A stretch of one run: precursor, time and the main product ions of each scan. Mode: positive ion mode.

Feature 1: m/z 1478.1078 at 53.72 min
744.6355  999; 745.7113  921; 735.7472  588; 734.6466  539; 719.6490  193; 759.7157  168; 718.6119  166; 761.6516  140; 1420.1975  135; 760.6864  116; 758.6990  114; 748.6670  113; 749.7096  105; 918.6707  93; 1113.0088  69; 1112.4050  50; 733.6488  47; 928.9008  44; 917.7498  40; 732.6898  25; 478.4188  24; 774.7075  22

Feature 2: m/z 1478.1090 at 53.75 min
744.6799  999; 734.6537  623; 718.6606  197; 760.6702  166; 917.7158  112; 748.8206  109; 758.7723  85; 743.9838  81; 1419.3169  46; 735.5919  42; 943.8424  31; 774.7191  28; 736.6143  25; 927.7899  24; 742.7722  23; 745.9006  22

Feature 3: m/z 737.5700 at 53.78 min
184.0723  999; 185.0760  345; 186.0767  273; 187.0800  40; 124.9992  35

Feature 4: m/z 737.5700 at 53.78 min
184.0013  999; 185.0042  435; 185.9975  302; 186.9891  45

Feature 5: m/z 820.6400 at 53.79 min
679.6285  999; 183.9953  833; 762.6542  640; 651.5853  423; 761.6545  230; 478.3646  185; 564.3062  183; 678.7841  112; 802.7820  101; 635.6925  89; 749.7311  77; 760.7075  57; 677.6901  49; 184.9651  45; 803.7572  32; 680.5782  28; 637.6958  27; 634.9795  27; 782.6976  25; 756.7499  23; 492.0926  21

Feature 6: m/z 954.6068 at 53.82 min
937.0359  999; 937.8711  374; 935.9824  316; 894.8757  308; 901.3970  248; 923.0507  226; 838.9674  215; 896.0983  215; 735.6869  188; 371.1280  185; 702.6776  172; 687.5638  150; 235.1118  145; 760.7870  137; 696.6293  137; 431.0501  132; 550.7042  129; 919.1042  125; 348.2767  122; 672.8579  114; 665.7919  113; 612.7954  112

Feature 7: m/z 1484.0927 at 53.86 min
750.7532  999; 734.7087  492; 749.7147  433; 748.6742  356; 764.6196  280; 735.8290  207; 736.7380  158; 1425.4091  143; 722.6979  90; 933.8694  67; 919.2151  63; 1227.8989  55; 752.5188  52; 917.8512  42; 833.9283  41; 731.6962  38; 690.6776  36; 724.7870  35; 932.6936  35; 751.7641  32; 1231.9447  32; 762.8174  29

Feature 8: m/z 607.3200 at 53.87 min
279.0827  999; 551.2917  961; 280.0789  894; 550.3154  821; 494.2298  692; 336.1679  648; 335.1640  401; 337.1734  399; 495.2044  385; 241.0298  363; 297.0700  325; 298.1006  321; 242.0047  271; 272.1815  249; 281.0616  238; 222.9779  212; 354.1610  210; 493.2114  189; 273.1461  183; 438.1469  166; 271.2070  163; 400.1622  155

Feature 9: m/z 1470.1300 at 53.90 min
735.6426  999; 736.6176  591; 734.6730  584; 749.6536  166; 748.7338  96; 750.6990  84; 918.6951  70; 1411.2852  69; 919.7860  58; 917.7111  31

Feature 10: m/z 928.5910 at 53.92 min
782.6145  999; 910.7588  381; 783.2474  149; 911.6421  99; 710.6052  94; 346.2521  92; 743.0355  85; 707.5131  84; 884.9387  77; 255.1902  76; 869.7953  73; 674.5294  67; 768.4492  65; 845.4758  63; 746.8151  61; 868.9893  61; 734.7058  55; 864.6300  55; 450.4499  52; 892.5546  51; 882.8027  50; 539.3722  50

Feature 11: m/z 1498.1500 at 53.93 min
762.6710  999; 736.6517  919; 735.6858  723; 761.6989  691; 763.6771  688; 737.6658  580; 734.6884  307; 764.6852  278; 760.7429  250; 738.7124  197; 1439.3741  177; 750.7201  162; 776.7031  123; 749.7889  120; 777.7773  100; 751.6263  97; 945.7620  89; 775.7951  84; 920.7979  59; 748.8083  50; 774.7833  48; 919.8303  46

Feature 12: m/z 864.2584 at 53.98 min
184.0723  999; 104.1065  334; 599.4958  207; 146.9809  179; 185.0762  125; 723.4916  107; 207.9967  72; 577.5205  66; 782.5595  63; 355.0634  53; 430.2286  40; 706.7526  38; 730.6389  37; 597.0110  36; 708.8225  35; 242.0072  34; 688.6934  33; 854.0775  32

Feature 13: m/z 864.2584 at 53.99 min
355.0677  999; 815.1727  779; 782.6208  673; 503.0777  329; 429.0761  300; 829.2183  277; 371.1450  236; 445.0759  225; 281.0269  190; 577.0150  146; 341.0040  116; 266.9205  76; 593.1558  62; 519.2443  60; 355.6781  57; 183.9974  55; 845.6919  50; 799.1558  50; 813.6174  48; 679.6672  43; 678.6156  36; 804.6060  34

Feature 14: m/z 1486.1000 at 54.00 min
751.7358  999; 752.7311  717; 726.7610  486; 1427.1837  481; 1120.4675  300; 736.8318  251; 750.7722  240; 714.6136  227; 758.1067  201; 824.7826  201; 735.6886  189; 627.7859  180; 734.4892  175; 765.6156  162; 757.0500  159; 1352.1914  149; 497.4284  141; 1198.0411  128; 1334.9226  111; 766.7293  110; 783.6067  103; 836.6388  100

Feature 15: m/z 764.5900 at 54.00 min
184.0724  999; 186.0768  411; 185.0761  392; 187.0804  88; 124.9993  38

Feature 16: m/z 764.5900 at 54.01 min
183.9863  999; 184.9813  432; 185.9969  411; 705.5441  105; 187.0077  98; 623.6030  90; 721.4562  83; 746.5897  56; 378.3190  20

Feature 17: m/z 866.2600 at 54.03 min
817.3008  999; 355.0901  641; 357.1838  532; 831.4471  379; 356.1026  376; 816.6461  352; 505.1756  247; 783.6483  205; 429.2052  180; 784.6959  177; 579.1973  161; 281.1277  153; 503.1308  135; 431.1561  128; 371.2131  118; 373.1376  108; 447.2322  108; 504.1932  93; 681.7087  92; 445.1331  88; 266.9990  88; 830.8081  86

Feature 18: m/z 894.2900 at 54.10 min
355.1456  999; 357.1315  976; 817.3177  860; 356.1758  731; 831.4376  653; 505.1945  353; 429.2068  336; 446.2198  300; 503.3050  299; 281.0854  287; 445.1891  256; 876.7419  245; 830.7075  244; 504.1883  234; 816.5219  222; 709.7333  221; 834.7208  204; 782.7333  195; 431.1891  191; 373.0330  190; 577.5013  190; 430.2764  185

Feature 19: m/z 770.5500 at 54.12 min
629.5836  999; 184.0024  397; 628.6108  148; 627.6246  88; 727.5421  58; 711.4822  46; 184.9773  26

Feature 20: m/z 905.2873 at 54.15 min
651.7256  999; 887.8993  638; 860.6221  620; 886.8613  397; 734.6726  381; 353.1156  348; 605.7205  314; 869.7418  291; 844.7015  291; 783.7113  288; 652.6156  279; 859.8289  244; 888.9032  234; 845.7629  227; 842.0728  224; 478.4260  220; 649.6074  190; 861.5983  186; 355.2213  182; 504.4734  178; 863.6135  177; 638.2180  175

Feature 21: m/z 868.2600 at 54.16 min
819.2809  999; 357.1515  592; 833.1711  428; 782.7235  353; 683.7324  317; 356.0491  297; 355.1895  279; 783.7498  190; 818.6025  184; 359.1385  177; 507.2364  172; 358.1131  169; 505.2336  152; 809.6714  148; 849.7667  114; 432.2381  111; 850.7526  109; 808.7142  108; 431.2066  99; 282.0797  95; 580.2181  92; 281.0794  88

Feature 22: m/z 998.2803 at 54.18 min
963.1802  999; 503.2096  366; 429.1166  361; 355.0795  235; 281.0035  206; 371.1495  141; 445.1679  136; 341.0105  120; 979.8533  51; 519.2847  48; 415.1686  44; 961.2999  32; 741.4825  31; 267.0323  30; 782.7764  28; 324.9865  26; 369.2718  23; 504.9666  23; 326.9468  21

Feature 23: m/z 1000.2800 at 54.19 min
965.2853  999; 429.0760  277; 503.0662  194; 505.1180  186; 430.1790  173; 431.1061  167; 504.1722  150; 357.0298  139; 371.0409  138; 355.1286  135; 280.9383  128; 964.0818  111; 356.0476  82; 342.0042  79; 341.0270  76; 445.1493  75; 372.1314  61; 343.1403  60; 282.0382  59; 521.1790  59; 373.2282  58; 949.3392  56

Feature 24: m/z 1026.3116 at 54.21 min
503.1998  999; 429.1053  776; 355.0613  613; 371.1671  500; 281.0805  419; 445.1140  403; 963.3259  370; 341.0830  270; 267.0080  96; 415.1677  78; 741.3044  77; 947.3169  68; 962.2072  65; 956.0051  62; 250.9331  61; 325.0297  60; 265.0530  47; 519.2856  40; 593.2275  37; 299.0547  34; 653.5126  32; 249.2708  32

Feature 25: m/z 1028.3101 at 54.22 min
429.0894  999; 281.0909  776; 965.3698  772; 505.1663  652; 504.1693  641; 431.1517  537; 964.4501  430; 355.1178  429; 503.2190  427; 373.1405  294; 357.0448  270; 521.2266  270; 446.1913  259; 266.9136  243; 371.1399  237; 430.0937  225; 447.5225  178; 282.0685  178; 445.1620  169; 356.1503  165; 341.0216  137; 900.6166  130

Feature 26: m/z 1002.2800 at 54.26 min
967.3381  999; 966.3544  199; 432.2800  146; 372.1394  123; 431.3405  100; 282.0742  87; 507.1454  85; 433.1689  81; 506.2245  71; 943.8510  62; 283.1199  59; 343.1124  57; 281.1621  50; 951.2953  48; 328.1882  39; 447.1605  33; 908.7856  33; 254.0811  33; 579.2440  32; 505.3768  32; 374.2741  31; 223.2594  31

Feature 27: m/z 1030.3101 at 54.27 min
431.2455  999; 967.3763  894; 505.2149  713; 503.1142  462; 504.2881  426; 283.1182  413; 281.1787  388; 372.3957  369; 506.1613  361; 358.0862  323; 282.1091  288; 1011.9489  247; 373.3774  244; 433.1467  240; 342.1561  239; 357.1697  236; 445.3105  234; 897.9523  233; 343.0739  231; 1002.7998  209; 966.5797  174; 268.1065  168

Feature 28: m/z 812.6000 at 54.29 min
184.0198  999; 185.0204  187; 186.0154  27

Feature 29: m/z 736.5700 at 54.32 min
184.0723  999; 185.0760  256; 186.0767  114; 124.9993  29

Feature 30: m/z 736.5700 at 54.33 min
184.0323  999; 185.0276  295; 186.0015  105

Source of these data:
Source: Mus musculus
Mass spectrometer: LTQ Orbitrap Velos
Material: lung
Time: 1 days
Method: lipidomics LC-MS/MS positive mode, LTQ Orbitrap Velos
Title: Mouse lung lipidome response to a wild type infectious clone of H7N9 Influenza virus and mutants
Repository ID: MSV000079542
